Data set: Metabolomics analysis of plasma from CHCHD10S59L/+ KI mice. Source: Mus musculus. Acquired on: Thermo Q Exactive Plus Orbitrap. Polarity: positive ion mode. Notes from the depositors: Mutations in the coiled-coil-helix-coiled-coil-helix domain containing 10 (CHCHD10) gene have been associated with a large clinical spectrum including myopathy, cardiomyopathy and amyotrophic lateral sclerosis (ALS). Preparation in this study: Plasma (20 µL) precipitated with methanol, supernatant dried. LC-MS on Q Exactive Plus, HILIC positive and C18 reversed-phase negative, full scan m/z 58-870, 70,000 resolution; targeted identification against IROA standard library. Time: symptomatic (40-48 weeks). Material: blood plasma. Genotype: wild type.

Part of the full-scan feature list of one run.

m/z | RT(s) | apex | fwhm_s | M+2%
369.287 | 85 | 6.8e5 | 9 | -
364.209 | 85 | 6.5e5 | 3 | -
335.232 | 85 | 4.5e5 | 3 | -
301.142 | 85 | 4.3e5 | 3 | -
227.128 | 85 | 3.6e5 | 4 | -
384.306 | 85 | 3.1e5 | 9 | -
221.129 | 85 | 2.9e5 | 6 | -
127.076 | 86 | 2.1e6 | 6 | -
250.217 | 86 | 6.9e5 | 3 | -
258.186 | 86 | 5.6e5 | 3 | -
177.047 | 86 | 4.3e5 | 3 | -
421.272 | 86 | 4.1e5 | 4 | -
293.224 | 86 | 3.1e5 | 6 | -
152.071 | 86 | 2.9e5 | 8 | -
185.118 | 86 | 6.5e5 | 8 | -
207.077 | 86 | 6.5e5 | 6 | -
336.229 | 86 | 5.5e5 | 3 | -
137.071 | 86 | 5.3e5 | 2 | -
201.124 | 86 | 3.6e5 | 3 | -
206.118 | 86 | 2.6e5 | 7 | -
400.154 | 86 | 1.3e6 | 10 | -
334.219 | 86 | 8.8e5 | 7 | -
217.192 | 86 | 4.8e5 | 3 | -
189.066 | 86 | 3.6e5 | 5 | -
126.092 | 86 | 2.9e5 | 5 | -
196.095 | 86 | 2.9e5 | 4 | -
233.186 | 87 | 1.6e6 | 4 | -
397.271 | 87 | 1.4e6 | 14 | -
130.025 | 87 | 5.4e5 | 6 | -
402.151 | 87 | 4.6e5 | 7 | -
237.170 | 87 | 4.5e5 | 3 | -
281.223 | 87 | 4.4e5 | 2 | -
241.192 | 87 | 4.2e5 | 5 | -
349.190 | 87 | 8.9e5 | 5 | -
72.045 | 87 | 7.4e5 | 3 | -
170.141 | 87 | 7.1e5 | 2 | -
240.061 | 87 | 3.0e5 | 3 | -
186.113 | 87 | 2.1e6 | 7 | -
168.102 | 87 | 1.5e6 | 9 | -
91.055 | 87 | 9.0e5 | 8 | -
147.052 | 87 | 6.0e5 | 5 | -
247.108 | 87 | 5.1e5 | 6 | -
283.130 | 87 | 4.2e5 | 5 | -
226.081 | 87 | 3.4e5 | 3 | -
398.275 | 88 | 5.2e5 | 5 | -
518.358 | 88 | 5.1e5 | 3 | -
113.060 | 88 | 5.0e5 | 7 | -
362.214 | 88 | 4.3e5 | 6 | -
155.082 | 88 | 3.1e5 | 4 | -
104.046 | 88 | 4.1e5 | 4 | -
174.113 | 88 | 1.6e6 | 8 | -
103.055 | 88 | 8.1e5 | 5 | -
169.086 | 88 | 5.9e5 | 9 | -
300.237 | 88 | 3.1e5 | 10 | -
126.100 | 89 | 1.7e6 | 9 | -
292.192 | 89 | 7.7e5 | 11 | -
206.082 | 89 | 4.3e5 | 5 | -
131.050 | 89 | 1.3e6 | 5 | -
350.214 | 89 | 6.8e5 | 4 | -
124.087 | 89 | 5.0e5 | 64 | -
130.066 | 89 | 3.4e5 | 2 | -
233.093 | 89 | 3.3e5 | 5 | -
299.234 | 89 | 1.3e6 | 11 | -
86.097 | 89 | 2.6e5 | 6 | -
217.108 | 89 | 2.6e5 | 6 | -
142.087 | 90 | 9.5e5 | 7 | -
365.243 | 90 | 9.4e5 | 5 | -
98.105 | 90 | 3.9e5 | 8 | -
262.181 | 90 | 3.2e5 | 12 | -
310.202 | 90 | 1.2e6 | 11 | -
231.106 | 90 | 9.2e5 | 9 | -
365.185 | 90 | 5.5e5 | 3 | -
254.059 | 90 | 2.6e5 | 3 | -
151.076 | 90 | 1.3e6 | 9 | -
315.192 | 90 | 1.0e6 | 7 | -
325.403 | 90 | 2.7e5 | 7 | -
223.989 | 90 | 4.0e5 | 16 | -
496.274 | 90 | 2.5e5 | 16 | -
150.092 | 91 | 4.0e5 | 13 | -
76.040 | 91 | 2.9e5 | 6 | -
265.165 | 91 | 5.0e5 | 5 | -
125.060 | 91 | 4.9e5 | 8 | -
69.071 | 91 | 3.5e5 | 3 | -
337.250 | 91 | 5.8e5 | 6 | -
326.217 | 91 | 4.7e5 | 5 | -
297.145 | 91 | 3.0e5 | 4 | -
160.113 | 91 | 2.8e5 | 2 | -
194.082 | 92 | 6.6e5 | 4 | -
315.265 | 92 | 4.2e5 | 4 | -
209.093 | 92 | 3.4e5 | 5 | -
356.265 | 92 | 2.7e5 | 10 | -
137.060 | 92 | 3.3e5 | 7 | -
747.049 | 92 | 3.0e5 | 4 | -
689.006 | 92 | 2.7e5 | 4 | -
213.160 | 92 | 3.9e5 | 9 | -
335.232 | 92 | 3.0e5 | 4 | -
208.098 | 92 | 4.5e5 | 7 | -
325.095 | 92 | 3.9e5 | 4 | -
69.034 | 92 | 2.8e5 | 7 | -
121.029 | 93 | 1.1e6 | 3 | -
232.155 | 93 | 3.2e5 | 8 | -
556.444 | 93 | 2.8e5 | 4 | -
196.061 | 93 | 2.6e5 | 3 | -
106.087 | 93 | 1.7e6 | 58 | -
237.088 | 93 | 5.8e5 | 4 | -
205.192 | 93 | 2.8e5 | 7 | -
120.081 | 93 | 8.7e5 | 5 | -
243.171 | 93 | 7.7e5 | 9 | -
347.125 | 93 | 5.6e5 | 5 | -
69.071 | 93 | 3.1e5 | 6 | -
172.097 | 93 | 8.8e5 | 7 | -
72.045 | 93 | 8.3e5 | 9 | -
374.209 | 93 | 3.8e5 | 6 | -
222.069 | 94 | 2.1e6 | 7 | 32
319.201 | 94 | 3.2e5 | 12 | -
717.526 | 94 | 3.0e5 | 4 | -
205.042 | 94 | 9.0e5 | 7 | -
388.134 | 94 | 7.8e5 | 8 | -
127.051 | 94 | 7.0e5 | 6 | -
207.039 | 94 | 3.7e5 | 7 | -
630.463 | 94 | 2.6e5 | 4 | -
167.071 | 94 | 1.1e6 | 5 | -
195.077 | 94 | 7.5e5 | 2 | -
230.151 | 94 | 5.2e5 | 7 | -
251.103 | 94 | 4.8e5 | 6 | -
182.116 | 94 | 3.8e5 | 7 | -
72.082 | 94 | 3.0e5 | 9 | -
301.177 | 94 | 1.8e6 | 5 | -
83.086 | 94 | 1.3e6 | 6 | -
81.071 | 94 | 1.2e6 | 4 | -
160.097 | 94 | 1.1e6 | 23 | -
409.190 | 94 | 1.1e6 | 3 | 34
349.177 | 94 | 7.8e5 | 7 | -
342.276 | 94 | 5.1e5 | 8 | -
295.109 | 94 | 4.9e5 | 7 | -
200.129 | 95 | 6.0e5 | 6 | -
371.255 | 95 | 5.4e5 | 12 | -
434.268 | 95 | 4.9e5 | 7 | -
169.978 | 95 | 4.2e5 | 5 | -
181.061 | 95 | 3.9e5 | 2 | -
223.155 | 95 | 3.5e5 | 6 | -
154.087 | 95 | 3.3e5 | 6 | -
281.197 | 95 | 3.1e5 | 6 | -
246.134 | 95 | 8.0e5 | 3 | -
261.124 | 95 | 7.7e5 | 7 | -
128.951 | 95 | 2.8e5 | 6 | -
275.165 | 95 | 4.1e5 | 5 | -
239.140 | 95 | 2.8e5 | 7 | -
202.108 | 96 | 1.3e6 | 5 | -
97.040 | 96 | 1.1e6 | 6 | -
238.144 | 96 | 4.0e5 | 7 | -
358.271 | 96 | 3.8e5 | 7 | -
413.266 | 96 | 2.7e5 | 11 | -
384.287 | 96 | 7.7e5 | 6 | -
260.150 | 96 | 7.6e5 | 4 | -
255.171 | 96 | 5.1e5 | 10 | -
365.172 | 96 | 4.1e5 | 6 | -
395.256 | 96 | 3.3e5 | 7 | -
351.227 | 96 | 5.0e5 | 6 | -
289.101 | 96 | 4.4e5 | 7 | -
373.290 | 96 | 3.3e5 | 9 | -
152.071 | 96 | 2.7e5 | 15 | -
219.175 | 96 | 2.5e5 | 4 | -
456.287 | 96 | 4.4e5 | 3 | -
189.091 | 96 | 4.0e5 | 4 | -
280.192 | 96 | 3.5e5 | 13 | -
267.135 | 96 | 3.2e5 | 4 | -
136.076 | 96 | 3.1e5 | 8 | -
310.222 | 97 | 8.5e5 | 11 | -
225.113 | 97 | 6.2e5 | 4 | -
177.047 | 97 | 3.9e5 | 7 | -
223.053 | 97 | 3.2e5 | 8 | -
207.102 | 97 | 4.9e5 | 4 | -
111.056 | 97 | 4.2e5 | 7 | -
308.187 | 97 | 2.9e5 | 11 | -
387.250 | 97 | 2.9e5 | 12 | -
128.107 | 97 | 1.5e6 | 6 | -
372.287 | 97 | 1.4e6 | 6 | -
224.129 | 97 | 1.1e6 | 5 | -
379.222 | 97 | 4.9e5 | 10 | -
239.149 | 97 | 3.0e5 | 19 | -
111.081 | 97 | 1.4e6 | 7 | -
207.058 | 97 | 5.8e5 | 10 | -
480.345 | 97 | 4.0e5 | 5 | -
288.196 | 97 | 3.4e5 | 4 | -
214.181 | 97 | 3.1e5 | 6 | -
129.092 | 98 | 1.1e6 | 5 | -
337.213 | 98 | 1.0e6 | 12 | -
388.318 | 98 | 3.7e5 | 6 | -
376.183 | 98 | 3.5e5 | 6 | -
369.240 | 98 | 3.4e5 | 13 | -
225.088 | 98 | 5.0e5 | 5 | -
210.112 | 98 | 3.0e5 | 5 | -
224.084 | 98 | 1.5e6 | 11 | -
233.186 | 98 | 5.6e5 | 3 | -
219.077 | 98 | 5.4e5 | 5 | -
158.154 | 98 | 6.9e5 | 18 | -
194.118 | 98 | 6.7e5 | 36 | -
383.255 | 98 | 5.4e5 | 11 | -
226.081 | 98 | 5.3e5 | 9 | -
